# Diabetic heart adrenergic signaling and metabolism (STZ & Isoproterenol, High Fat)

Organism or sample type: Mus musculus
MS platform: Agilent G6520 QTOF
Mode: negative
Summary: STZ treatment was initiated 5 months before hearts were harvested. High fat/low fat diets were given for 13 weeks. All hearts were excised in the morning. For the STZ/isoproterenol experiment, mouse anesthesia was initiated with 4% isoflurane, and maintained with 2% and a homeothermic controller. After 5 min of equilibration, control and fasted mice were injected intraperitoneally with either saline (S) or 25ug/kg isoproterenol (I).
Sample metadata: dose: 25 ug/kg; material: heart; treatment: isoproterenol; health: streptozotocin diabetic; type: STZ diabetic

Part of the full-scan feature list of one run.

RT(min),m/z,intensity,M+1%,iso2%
6.40,442.118,9.5e2,-,-
6.40,269.237,8.4e2,-,-
6.42,171.128,1.1e3,-,-
6.43,870.564,1.9e3,-,-
6.43,642.535,1.1e3,-,-
6.43,753.442,8.0e2,-,-
6.45,797.509,2.3e3,-,-
6.45,895.584,1.2e3,-,-
6.45,407.141,1.2e3,-,-
6.45,157.114,1.1e3,-,-
6.45,309.209,1.0e3,-,-
6.45,805.509,1.0e3,-,-
6.47,750.502,3.0e3,-,-
6.47,877.570,1.5e3,-,-
6.47,343.110,1.4e3,-,-
6.47,227.191,1.2e3,-,-
6.47,781.521,1.1e3,-,-
6.47,748.734,1.0e3,-,-
6.47,127.008,8.1e2,-,-
6.47,127.042,8.0e2,-,-
6.47,735.437,8.0e2,-,-
6.50,812.514,1.6e3,-,-
6.50,823.542,8.9e2,-,-
6.52,208.059,1.1e3,-,-
6.53,379.074,3.8e3,-,-
6.53,243.037,1.6e3,-,-
6.53,876.541,1.2e3,-,-
6.55,721.467,2.6e3,-,-
6.55,798.511,1.3e3,-,-
6.55,120.032,1.2e3,-,-
6.55,316.103,9.9e2,-,-
6.55,769.509,9.4e2,-,-
6.55,116.960,9.0e2,-,-
6.55,760.474,8.6e2,-,-
6.57,211.078,2.3e3,-,-
6.58,869.558,4.0e3,-,-
6.58,882.517,1.1e3,-,-
6.60,1009.013,8.1e2,-,-
6.62,171.097,2.7e3,-,-
6.62,871.579,8.5e2,-,-
6.63,92.923,1.4e3,-,-
6.63,176.036,1.3e3,-,-
6.63,287.209,8.3e2,-,-
6.63,256.084,8.2e2,-,-
6.65,823.531,8.6e2,-,-
6.65,243.047,8.3e2,-,-
6.65,894.565,8.1e2,-,-
6.66,211.080,2.3e3,-,-
6.66,137.017,2.1e3,-,-
6.66,329.235,1.6e3,-,-
6.66,781.525,1.1e3,-,-
6.66,309.208,9.8e2,-,-
6.66,331.248,8.1e2,-,-
6.68,328.223,1.1e3,-,-
6.68,800.532,8.4e2,-,-
6.70,827.525,2.3e3,-,-
6.71,874.561,1.5e3,-,-
6.71,465.151,1.1e3,-,-
6.71,723.478,8.5e2,-,-
6.71,157.114,8.4e2,-,-
6.73,130.055,4.4e3,-,-
6.75,851.551,3.4e3,-,-
6.75,242.069,2.4e3,-,-
6.75,170.998,1.3e3,-,-
6.75,258.910,1.1e3,-,-
6.75,141.085,9.2e2,-,-
6.76,826.523,4.8e3,-,-
6.76,138.016,1.2e3,-,-
6.76,359.104,1.0e3,-,-
6.76,442.119,8.6e2,-,-
6.78,329.230,1.8e3,-,-
6.78,211.072,1.8e3,-,-
6.78,381.359,8.5e2,-,-
6.80,171.095,3.8e3,-,-
6.80,881.507,1.1e3,-,-
6.80,895.578,1.1e3,63,-
6.81,130.052,4.0e3,-,-
6.81,271.092,1.0e3,-,-
6.81,763.510,8.6e2,-,-
6.83,776.526,4.2e3,-,-
6.83,465.144,9.2e2,-,-
6.85,730.454,1.0e3,-,-
6.86,847.589,1.1e3,-,-
6.86,761.534,9.4e2,-,-
6.88,800.521,1.1e3,57,-
6.90,875.566,9.5e2,-,-
6.90,855.518,8.2e2,-,-
6.91,846.574,2.9e3,-,-
6.93,852.544,3.7e3,-,-
6.93,681.598,8.3e2,-,-
6.95,884.509,3.1e3,-,-
6.95,134.887,8.9e2,-,-
6.95,744.504,8.7e2,-,-
6.98,879.577,1.1e3,-,-
7.00,845.552,4.1e3,-,-
7.00,885.516,1.3e3,-,-
7.01,870.548,1.2e3,-,-
7.01,847.573,9.1e2,-,-
7.01,881.522,8.2e2,-,-
7.03,292.061,1.6e3,-,-
7.03,763.505,1.1e3,-,-
7.05,853.546,2.0e3,-,-
7.05,887.596,1.2e3,-,-
7.06,645.282,3.2e3,38,-
7.08,697.459,4.5e3,-,-
7.08,756.526,3.4e3,-,-
7.08,683.570,1.3e3,-,-
7.08,855.514,1.2e3,-,-
7.08,316.104,1.0e3,-,-
7.10,879.569,1.3e3,-,-
7.11,129.085,2.2e3,-,-
7.11,854.524,2.0e3,-,-
7.11,828.527,1.8e3,-,-
7.11,822.542,1.7e3,54,-
7.11,258.912,1.2e3,-,-
7.11,699.466,1.1e3,-,-
7.11,877.570,9.1e2,-,-
7.13,757.527,2.0e3,-,-
7.13,802.535,1.4e3,-,-
7.13,937.601,1.2e3,-,-
7.15,671.444,2.3e3,-,-
7.15,256.081,8.1e2,-,-
7.16,238.015,1.5e3,-,-
7.16,726.484,1.2e3,-,-
7.16,876.555,1.1e3,-,-
7.20,698.463,3.0e3,-,-
7.20,789.511,2.0e3,-,-
7.21,130.054,3.8e3,-,-
7.21,157.112,8.2e2,-,-
7.23,881.534,8.3e2,-,-
7.25,878.562,2.0e3,-,-
7.26,175.085,3.5e3,9,-
7.26,465.146,1.1e3,-,-
7.26,724.478,1.1e3,-,-
7.26,208.059,1.1e3,-,-
7.28,857.493,4.2e3,59,-
7.28,181.061,2.5e3,-,-
7.28,880.536,1.5e3,-,-
7.28,723.472,1.4e3,-,-
7.28,814.517,1.2e3,-,-
7.29,772.496,1.6e3,-,-
7.29,796.512,1.3e3,-,-
7.29,251.190,8.4e2,-,-
7.31,202.041,1.5e3,-,-
7.31,847.585,9.7e2,-,-
7.33,130.051,3.4e3,-,-
7.33,769.520,1.1e3,-,-
7.33,163.032,8.6e2,-,-
7.34,730.459,1.1e3,-,-
7.36,672.447,1.0e3,44,-
7.38,196.070,9.6e2,-,-
7.39,356.205,1.7e3,-,-
7.39,723.473,1.5e3,-,-
7.39,825.544,1.4e3,-,-
7.39,711.916,8.7e2,-,-
7.39,122.961,8.1e2,-,-
7.41,139.977,3.7e3,-,-
7.41,208.061,9.3e2,-,-
7.41,268.180,8.2e2,-,-
7.43,641.250,1.9e3,35,-
7.44,677.226,3.8e3,35,51
7.44,657.254,1.5e3,-,-
7.44,271.089,1.3e3,-,-
7.46,328.219,8.9e2,-,-
7.46,855.527,8.8e2,-,-
7.48,130.054,2.5e3,-,-
7.48,801.523,1.1e3,-,-
7.48,621.578,9.5e2,-,-
7.49,194.040,1.4e3,-,-
7.49,331.251,1.1e3,-,-
7.51,407.142,1.4e3,-,-
7.51,777.528,1.2e3,-,-
7.51,575.459,1.1e3,-,-
7.51,170.074,1.1e3,-,-
7.51,239.960,8.4e2,-,-
7.53,443.115,1.3e3,28,-
7.53,325.017,8.4e2,-,-
7.56,220.107,9.9e2,-,-
7.58,157.079,1.4e3,-,-
7.58,782.539,1.2e3,-,-
7.58,328.223,8.7e2,-,-
7.58,289.049,8.5e2,-,-
7.59,620.577,1.7e3,-,-
7.59,856.518,1.0e3,-,-
7.59,730.455,1.0e3,-,-
7.61,211.070,2.0e3,-,-
7.61,822.545,1.5e3,-,-
7.61,617.249,1.2e3,-,-
7.61,806.521,8.7e2,-,-
7.63,171.124,9.1e2,-,-
7.64,441.117,3.4e3,-,-
7.64,791.520,1.0e3,-,-
7.64,653.226,1.0e3,-,-
7.64,391.267,8.6e2,-,-
7.66,116.957,8.0e2,-,-
7.68,253.206,1.0e3,-,-
7.69,693.426,1.1e3,-,-
7.69,157.112,9.5e2,-,-
7.69,727.496,8.7e2,-,-
7.71,803.537,1.0e3,-,-
